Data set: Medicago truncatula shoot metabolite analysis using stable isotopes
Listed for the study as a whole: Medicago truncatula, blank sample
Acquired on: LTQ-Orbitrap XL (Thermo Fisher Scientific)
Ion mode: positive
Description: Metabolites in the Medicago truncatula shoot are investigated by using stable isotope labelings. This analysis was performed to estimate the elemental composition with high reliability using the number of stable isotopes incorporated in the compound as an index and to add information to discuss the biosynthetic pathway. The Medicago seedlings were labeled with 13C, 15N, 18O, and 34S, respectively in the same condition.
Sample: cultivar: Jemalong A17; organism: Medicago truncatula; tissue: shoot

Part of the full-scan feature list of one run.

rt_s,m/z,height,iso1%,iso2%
1146,511.162,1.4e5,-,-
1146,510.159,1.4e5,-,-
1146,206.073,1.4e5,-,-
1146,493.151,1.3e5,-,-
1146,494.155,1.2e5,-,-
1147,205.069,2.0e5,-,-
1147,204.568,1.7e5,-,-
1149,356.175,1.2e5,-,-
1150,445.238,5.3e5,29,22
1150,442.228,2.3e5,-,-
1150,444.235,1.9e5,-,-
1150,450.255,1.8e5,-,-
1150,461.200,1.8e5,-,-
1150,455.272,1.6e5,-,-
1150,443.232,1.6e5,-,-
1150,456.245,1.5e5,-,-
1150,453.265,1.5e5,-,-
1150,454.269,1.3e5,-,-
1150,452.262,1.2e5,-,-
1150,456.275,1.2e5,-,-
1150,222.107,1.2e5,-,-
1152,224.114,2.4e5,-,-
1152,223.111,1.8e5,-,-
1152,225.117,1.6e5,-,-
1155,125.986,2.2e5,-,-
1157,406.208,3.2e5,-,-
1157,1079.101,2.7e5,128,-
1157,209.118,2.0e5,-,-
1157,1078.933,1.6e5,215,-
1157,411.163,1.6e5,-,-
1159,158.003,2.2e5,-,-
1159,286.196,1.7e5,-,-
1159,226.129,1.5e5,-,-
1159,925.373,1.3e5,-,-
1159,925.516,1.2e5,-,-
1159,285.193,1.2e5,-,-
1161,130.159,3.6e5,-,-
1161,167.013,3.0e5,7,-
1165,316.212,6.2e5,19,-
1165,300.199,2.3e5,32,-
